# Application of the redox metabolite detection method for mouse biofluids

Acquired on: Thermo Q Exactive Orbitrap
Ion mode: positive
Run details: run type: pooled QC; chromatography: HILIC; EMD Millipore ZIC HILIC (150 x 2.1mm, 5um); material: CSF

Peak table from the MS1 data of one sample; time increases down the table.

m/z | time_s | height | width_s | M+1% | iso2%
180.102 | 1084 | 1.6e4 | 18 | - | -
220.133 | 1084 | 1.6e4 | 9 | - | -
137.071 | 1084 | 1.4e4 | 14 | - | -
494.849 | 1084 | 1.3e4 | 15 | - | -
221.017 | 1086 | 4.3e4 | 190 | - | -
125.038 | 1086 | 2.4e4 | 27 | - | -
476.198 | 1086 | 2.2e4 | 104 | - | -
129.127 | 1086 | 2.2e4 | 94 | - | -
256.933 | 1086 | 2.1e4 | 146 | - | -
164.103 | 1086 | 2.0e4 | 47 | - | -
260.997 | 1086 | 1.9e4 | 83 | - | -
116.002 | 1086 | 1.7e4 | 33 | - | -
124.112 | 1086 | 1.2e4 | 9 | - | -
234.967 | 1086 | 1.2e4 | 15 | - | -
297.082 | 1087 | 1.6e4 | 9 | - | -
244.190 | 1087 | 1.4e4 | 26 | - | -
173.081 | 1087 | 1.4e4 | 20 | - | -
140.118 | 1087 | 1.4e4 | 12 | - | -
276.940 | 1087 | 1.3e4 | 44 | - | -
108.044 | 1087 | 1.2e4 | 12 | - | -
180.003 | 1089 | 2.6e4 | 81 | - | -
223.980 | 1089 | 2.1e4 | 133 | - | -
234.133 | 1089 | 1.7e4 | 11 | - | -
199.000 | 1089 | 1.7e4 | 26 | - | -
274.959 | 1089 | 1.7e4 | 9 | - | -
471.883 | 1089 | 1.6e4 | 15 | - | -
448.349 | 1089 | 1.5e4 | 17 | - | -
142.948 | 1089 | 1.3e4 | 32 | - | -
400.349 | 1089 | 1.3e4 | 12 | - | -
170.154 | 1089 | 1.3e4 | 29 | - | -
538.839 | 1089 | 1.2e4 | 14 | - | -
206.943 | 1089 | 1.2e4 | 12 | - | -
400.882 | 1090 | 3.6e4 | 72 | - | -
299.956 | 1090 | 2.0e4 | 106 | - | -
235.154 | 1090 | 1.9e4 | 27 | - | -
223.169 | 1090 | 1.7e4 | 20 | - | -
261.121 | 1090 | 1.4e4 | 8 | - | -
353.933 | 1090 | 1.3e4 | 11 | - | -
112.076 | 1090 | 1.3e4 | 17 | - | -
186.112 | 1090 | 1.1e4 | 14 | - | -
